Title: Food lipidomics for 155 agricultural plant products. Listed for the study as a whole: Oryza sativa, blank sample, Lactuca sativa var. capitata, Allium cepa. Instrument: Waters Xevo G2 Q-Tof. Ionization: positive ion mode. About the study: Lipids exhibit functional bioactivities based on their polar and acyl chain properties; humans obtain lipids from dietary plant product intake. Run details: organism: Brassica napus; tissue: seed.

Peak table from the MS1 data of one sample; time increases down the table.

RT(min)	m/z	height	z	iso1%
11.11	1019.2461	1.8e3	-	-
11.11	1070.9783	1.7e3	1	75
11.11	1020.9935	1.4e3	-	-
11.11	1014.2119	1.4e3	-	-
11.11	995.4356	8.8e2	-	-
11.11	1019.4061	5.8e2	3	186
11.11	1032.9689	5.8e2	-	-
11.11	1053.9661	3.8e2	-	-
11.11	715.6418	3.7e2	-	-
11.14	1086.9760	1.7e3	-	-
11.14	1014.3185	1.5e3	-	-
11.14	1071.9581	1.4e3	-	-
11.14	1059.9552	1.0e3	-	-
11.14	1099.9763	1.0e3	1	37
11.14	1156.8087	7.8e2	-	-
11.14	1021.1187	7.8e2	-	-
11.14	1132.9909	6.3e2	-	-
11.14	990.8026	4.2e2	-	-
11.17	1017.6013	1.4e3	-	-
11.17	1088.9784	7.5e2	1	85
11.17	1098.9727	7.1e2	-	-
11.17	1102.9649	5.9e2	-	-
11.17	1018.5597	5.6e2	-	-
11.17	1061.0032	3.5e2	-	-
11.20	1036.8682	1.7e3	-	-
11.20	950.9222	3.9e2	-	-
11.24	1157.0347	1.6e3	1	65
11.24	1104.9983	4.0e2	-	-
11.27	1041.2239	1.1e3	-	-
11.27	1172.0600	6.9e2	-	-
11.27	1063.8903	6.6e2	-	-
11.30	796.7461	9.0e2	-	-
11.30	1097.9908	5.6e2	-	-
11.30	986.9192	5.5e2	-	-
11.34	1010.8985	8.1e2	1	99
11.34	1072.9532	5.1e2	-	-
11.34	1112.9963	3.7e2	-	-
11.34	1005.9297	3.7e2	-	-
11.36	1013.9384	1.1e3	-	-
11.36	309.2294	6.4e2	-	-
11.36	167.0322	4.4e2	-	-
11.36	117.0921	3.2e2	-	-
11.37	399.3446	1.6e3	-	-
11.37	279.1530	9.3e2	-	-
11.37	822.7377	8.1e2	1	34
11.37	433.3244	5.4e2	-	-
11.37	338.3444	5.3e2	-	-
11.37	237.1708	4.6e2	-	-
11.39	171.1481	1.1e3	-	-
11.39	195.1198	8.4e2	-	-
11.39	1040.7861	7.3e2	-	-
11.39	449.3284	7.0e2	-	-
11.39	156.1130	5.9e2	-	-
11.39	1007.8976	4.5e2	-	-
11.39	902.8155	4.3e2	-	-
11.41	1033.8971	1.3e3	1	81
11.41	102.0941	7.7e2	-	-
11.41	810.7608	5.6e2	-	-
11.41	768.7060	3.6e2	-	-
11.44	977.9232	8.7e2	-	-
11.44	1005.9666	6.1e2	-	-
11.44	478.3742	4.5e2	-	-
11.44	163.1338	4.3e2	-	-
11.44	293.1763	4.1e2	-	-
11.44	1130.0080	4.0e2	-	-
11.44	978.9432	3.3e2	-	-
11.46	1107.9790	9.5e2	1	72
11.46	976.9347	6.9e2	-	-
11.46	198.1616	5.3e2	-	-
11.46	1023.8746	4.8e2	-	-
11.46	1041.6883	4.4e2	-	-
11.47	1047.8843	9.5e2	-	-
11.47	1040.7229	5.0e2	-	-
11.47	166.9586	4.0e2	-	-
11.47	1042.1306	3.3e2	-	-
11.48	428.3734	6.4e2	-	-
11.48	309.2240	6.0e2	-	-
11.48	900.8068	3.6e2	-	-
11.49	1171.0451	6.1e2	-	-
11.49	171.1324	3.6e2	-	-
11.49	1048.9348	3.2e2	-	-
11.50	1041.8316	1.0e3	-	-
11.50	1042.8080	4.9e2	-	-
11.50	207.1600	4.2e2	-	-
11.51	427.3751	1.9e3	1	33
11.51	1041.1055	6.4e2	-	-
11.51	822.7574	4.0e2	-	-
11.52	977.9135	7.4e2	-	-
11.53	279.1594	1.2e3	1	25
11.53	371.3156	7.6e2	-	-
11.53	1010.9232	5.7e2	-	-
11.53	114.0914	5.1e2	-	-
11.53	252.1852	4.6e2	-	-
11.53	328.2638	3.2e2	-	-
11.54	400.3462	7.6e2	-	-
11.54	103.1164	5.7e2	-	-
11.54	782.7176	4.8e2	-	-
11.54	293.1710	4.1e2	-	-
11.54	796.7285	3.6e2	-	-
11.54	421.3295	3.5e2	-	-
11.54	293.2002	3.4e2	-	-
11.55	251.1874	1.4e3	-	-
11.55	228.1973	1.4e3	-	-
11.55	1157.0206	9.4e2	-	-
11.55	810.7473	6.0e2	-	-
11.56	199.1713	5.3e2	-	-
11.56	450.3126	4.6e2	-	-
11.56	441.3008	4.3e2	-	-
11.56	338.3298	4.2e2	-	-
11.58	1047.9331	1.7e3	-	-
11.58	449.3323	7.6e2	-	-
11.58	477.3704	5.9e2	-	-
11.58	226.1781	5.4e2	-	-
11.58	794.7223	4.1e2	-	-
11.58	167.0363	3.7e2	-	-
11.58	164.9563	3.2e2	-	-
11.59	1033.9568	6.3e2	-	-
11.59	1049.8667	4.8e2	-	-
11.59	199.1684	4.5e2	-	-
11.59	309.2315	4.2e2	-	-
11.62	1114.0113	1.3e3	-	-
11.62	416.3750	4.2e2	-	-
11.62	117.0896	4.0e2	-	-
11.62	964.9273	3.3e2	-	-
11.65	1032.9476	1.5e3	-	-
11.65	902.8032	3.5e2	-	-
11.68	1098.9874	1.5e3	1	35
11.68	1065.9059	9.3e2	-	-
11.68	1044.3496	7.2e2	-	-
11.68	1045.2359	4.2e2	-	-
11.68	166.9559	3.6e2	-	-
11.70	1113.0095	1.9e3	-	-
11.70	1042.7451	1.7e3	-	-
11.70	1044.1317	1.4e3	-	-
11.70	1173.0523	9.8e2	1	62
11.70	1043.2567	8.3e2	-	-
11.70	1018.8252	7.8e2	-	-
11.70	1134.0171	7.0e2	-	-
11.70	1045.8189	6.8e2	-	-
11.70	1117.0141	6.7e2	-	-
11.70	1010.9099	5.5e2	-	-
11.70	1043.1964	4.5e2	-	-
11.73	1114.9964	8.5e2	-	-
11.73	1042.6689	6.8e2	-	-
11.73	156.1109	6.2e2	-	-
11.73	1132.0147	6.0e2	-	-
11.73	1042.4752	3.6e2	-	-
11.77	1037.8787	1.5e3	-	-
11.77	1133.0371	1.2e3	-	-
11.77	1018.0958	8.5e2	-	-
11.77	1013.9144	5.3e2	-	-
11.77	171.1327	5.2e2	-	-
11.77	156.1172	3.2e2	-	-
11.79	171.1464	1.2e3	-	-
11.79	1072.9749	8.4e2	-	-
11.79	1032.9923	7.5e2	-	-
11.79	1147.0438	4.7e2	-	-
11.79	822.7412	4.2e2	1	68
11.81	1073.0058	8.8e2	-	-
11.81	1005.9293	6.7e2	-	-
11.81	433.3293	3.2e2	-	-
11.83	428.3864	4.7e2	-	-
11.83	393.2876	4.5e2	-	-
11.85	338.3368	6.2e2	-	-
11.85	485.4306	4.8e2	-	-
11.86	1089.8948	6.7e2	-	-
11.86	139.0417	5.0e2	-	-
11.86	1013.9249	4.1e2	-	-
11.88	405.2596	5.3e2	-	-
11.88	1012.8915	4.3e2	-	-
11.88	450.3419	4.2e2	-	-
11.88	1042.6965	3.8e2	-	-
11.88	117.0930	3.4e2	-	-
11.91	1085.9704	1.3e3	-	-
11.91	1074.9761	4.2e2	-	-
11.91	123.9310	3.7e2	-	-
11.91	1044.1768	3.6e2	-	-
11.92	1042.8081	1.2e3	-	-
11.92	195.1232	1.1e3	-	-
11.92	1087.0359	7.2e2	-	-
11.92	328.2608	4.1e2	-	-
11.93	1159.0557	9.7e2	-	-
11.93	1064.9286	8.4e2	-	-
11.93	1111.0342	6.1e2	-	-
11.93	809.7233	5.0e2	-	-
11.93	796.7340	4.2e2	-	-
11.93	1173.0850	4.0e2	-	-
11.93	1074.9196	3.8e2	-	-
11.94	1015.9480	7.3e2	-	-
11.94	293.1840	4.7e2	-	-
11.94	182.1900	4.3e2	-	-
11.94	450.3339	4.0e2	-	-
11.94	199.1657	3.5e2	-	-
11.94	1032.9193	3.3e2	-	-
11.95	309.2228	9.1e2	-	-
11.95	151.0966	8.2e2	-	-
11.95	1099.0094	6.7e2	-	-
11.95	780.6996	3.6e2	-	-
11.95	399.3457	1.9e3	-	-
11.95	1114.0275	9.3e2	-	-
